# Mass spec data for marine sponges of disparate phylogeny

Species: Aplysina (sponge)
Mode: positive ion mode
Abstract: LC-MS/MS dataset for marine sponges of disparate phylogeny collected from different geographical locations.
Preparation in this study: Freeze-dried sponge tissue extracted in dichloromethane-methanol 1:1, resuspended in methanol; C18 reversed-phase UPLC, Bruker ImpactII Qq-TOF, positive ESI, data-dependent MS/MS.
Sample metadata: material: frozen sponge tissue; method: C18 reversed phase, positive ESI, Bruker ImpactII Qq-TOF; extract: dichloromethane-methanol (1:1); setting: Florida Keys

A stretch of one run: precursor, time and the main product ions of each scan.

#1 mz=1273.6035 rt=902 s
1273.6013, 10; 639.3103, 7; 638.3087, 37; 637.3047, 100;
636.4967, 4; 604.4707, 4; 582.2474, 11; 581.2425, 38;
228.0629, 4; 204.0871, 8

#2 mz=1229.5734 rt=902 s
596.2854, 1; 595.2820, 7; 594.2787, 37; 593.2755, 100;
591.4235, 1; 591.2568, 4; 590.4177, 3; 590.2476, 10;
589.2437, 21; 436.3899, 1; 435.3835, 5

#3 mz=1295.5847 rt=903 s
1295.5865, 8; 661.2930, 7; 660.2910, 33; 659.2875, 100;
655.3348, 7; 654.3298, 7; 638.3087, 16; 637.3055, 28;
581.2413, 4; 204.0863, 4

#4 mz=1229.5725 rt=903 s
595.2821, 8; 594.2791, 40; 593.2756, 100; 592.2615, 1;
591.2553, 4; 590.4178, 3; 590.2475, 9; 589.2445, 20;
436.3869, 1; 435.3832, 4

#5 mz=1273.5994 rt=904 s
1273.6014, 10; 639.3090, 7; 638.3086, 32; 637.3052, 100;
636.4985, 4; 604.4705, 5; 582.2469, 10; 581.2435, 37;
228.0632, 4; 204.0870, 17

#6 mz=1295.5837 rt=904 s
1295.5809, 6; 661.2945, 6; 660.2903, 34; 659.2868, 100;
654.3307, 7; 639.3130, 5; 638.3070, 16; 637.3049, 25

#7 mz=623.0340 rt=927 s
623.0325, 100; 540.0046, 57

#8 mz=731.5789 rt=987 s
529.5031, 2; 528.4986, 8; 205.0900, 2; 204.0867, 23;
186.0772, 5; 185.0772, 3; 184.0733, 100; 168.0691, 3;
144.0653, 3; 138.0554, 11; 126.0557, 4; 125.0000, 3;
86.0969, 3

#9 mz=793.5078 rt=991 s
535.5086, 12; 407.1661, 10; 361.2739, 10; 359.2592, 5;
350.1445, 8; 332.1357, 5; 205.0892, 5; 204.0865, 44;
186.0768, 14; 185.0758, 7; 184.0731, 100; 168.0665, 5;
138.0548, 9; 126.0554, 5

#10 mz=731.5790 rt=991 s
528.4992, 4; 205.0909, 1; 204.0868, 16; 186.0763, 4;
185.0770, 2; 184.0731, 100; 168.0769, 4; 144.0664, 1;
138.0549, 6; 126.0554, 3; 124.9996, 3; 86.0966, 3

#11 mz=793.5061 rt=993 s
535.5080, 9; 407.1667, 6; 404.2910, 4; 361.2736, 10;
359.2566, 6; 350.1456, 6; 332.1350, 5; 204.0869, 34;
186.0761, 10; 185.0771, 7; 184.0731, 100; 146.9818, 5;
138.0542, 4; 126.0553, 5

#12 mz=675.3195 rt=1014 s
675.3177, 100; 523.5076, 17; 353.1883, 9; 339.3440, 7;
338.3413, 37; 323.1390, 5; 184.0731, 8; 165.0307, 13;
85.1012, 5

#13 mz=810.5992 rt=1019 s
810.5983, 11; 808.5832, 9; 185.0763, 5; 184.0732, 100;
146.9815, 16; 86.0969, 7

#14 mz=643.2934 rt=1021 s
643.2926, 100; 504.4483, 4; 503.4472, 10

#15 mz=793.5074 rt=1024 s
790.6262, 5; 789.6208, 5; 535.5104, 5; 407.1661, 8;
361.2743, 7; 359.2585, 4; 350.1442, 6; 204.0864, 33;
186.0763, 11; 185.0766, 8; 184.0733, 100; 144.0651, 4;
126.0545, 5

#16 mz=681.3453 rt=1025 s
678.5431, 12; 644.2958, 13; 643.2925, 97; 622.3138, 34;
621.3099, 100; 565.2474, 8; 523.5090, 14; 510.1895, 7;
509.1851, 25; 453.1232, 18; 279.1146, 24; 271.2054, 9;
223.0519, 28; 215.1433, 9

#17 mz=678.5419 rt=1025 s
678.5424, 22; 643.2918, 16; 622.3137, 21; 621.3106, 100;
565.2459, 7; 524.5126, 9; 523.5079, 24; 509.1856, 30;
453.1226, 19; 433.1545, 6; 279.1150, 25; 271.2060, 9;
223.0521, 37; 215.1429, 10

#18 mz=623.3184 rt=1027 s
623.3154, 8; 621.3099, 100; 566.2512, 13; 565.2477, 40;
509.1850, 24; 453.1227, 19; 335.1766, 18; 297.1242, 11;
279.1144, 46; 271.2055, 16; 241.0622, 12; 224.0553, 11;
223.0516, 86; 215.1426, 16

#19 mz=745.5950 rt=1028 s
543.5173, 5; 542.5147, 15; 524.5039, 2; 268.2637, 2;
205.0900, 4; 204.0865, 52; 186.0759, 12; 185.0764, 3;
184.0731, 100; 168.0654, 10; 144.0655, 4; 138.0546, 22;
126.0545, 10; 124.9995, 3

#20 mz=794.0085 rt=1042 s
790.6270, 9; 535.5098, 3; 407.1661, 6; 361.2743, 8;
350.1442, 4; 332.1347, 3; 205.0896, 3; 204.0866, 29;
186.0772, 10; 185.0764, 11; 184.0731, 100; 138.0548, 4;
126.0551, 3

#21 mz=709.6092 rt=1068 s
709.6087, 5; 707.5307, 8; 706.5279, 31; 705.5266, 4;
186.0781, 13; 185.0762, 28; 184.0730, 100; 124.9999, 5;
115.0864, 7; 86.0965, 4

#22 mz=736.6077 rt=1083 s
736.6066, 41; 734.5679, 16; 733.5477, 6; 186.0768, 5;
185.0751, 14; 184.0729, 100

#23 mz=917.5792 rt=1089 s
917.5776, 64; 831.5737, 4; 830.5710, 6; 640.2853, 11;
639.2806, 27; 608.2582, 3; 607.2546, 9; 606.2471, 3;
580.2642, 5; 579.2599, 11; 565.2429, 3; 553.2745, 17;
552.2703, 67; 551.2648, 100

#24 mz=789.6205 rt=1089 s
789.6189, 5; 787.6036, 5; 786.5996, 8; 586.5406, 6;
205.0893, 3; 204.0863, 40; 186.0760, 9; 185.0761, 6;
184.0728, 100; 168.0653, 8; 144.0653, 3; 138.0545, 13;
126.0549, 7; 124.9998, 3

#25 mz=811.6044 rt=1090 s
811.6005, 34; 809.5863, 4; 808.5829, 6; 185.0768, 6;
184.0729, 100; 146.9819, 18; 86.0969, 5

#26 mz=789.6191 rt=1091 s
789.6167, 4; 787.6038, 4; 786.5996, 7; 587.5449, 3;
586.5395, 9; 205.0890, 4; 204.0863, 52; 186.0759, 11;
185.0764, 5; 184.0730, 100; 168.0654, 9; 144.0652, 4;
138.0547, 17; 126.0549, 10

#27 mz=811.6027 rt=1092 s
811.6017, 39; 809.5886, 4; 808.5829, 6; 185.0760, 4;
184.0731, 100; 146.9816, 21; 86.0965, 6

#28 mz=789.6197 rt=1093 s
789.6175, 3; 787.6036, 4; 786.6000, 6; 586.5403, 7;
205.0898, 4; 204.0863, 43; 186.0760, 10; 185.0763, 6;
184.0731, 100; 168.0657, 9; 144.0656, 4; 138.0547, 17;
126.0547, 8; 124.9995, 3

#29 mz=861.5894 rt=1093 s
861.5891, 100; 585.2980, 7; 584.2950, 30; 583.2917, 87;
582.2833, 41; 568.2628, 6; 567.2612, 8; 551.2653, 8;
535.2354, 5; 204.0867, 19; 184.0735, 13; 138.0545, 6

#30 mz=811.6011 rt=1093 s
811.6022, 40; 808.5829, 8; 185.0766, 4; 184.0732, 100;
146.9817, 22
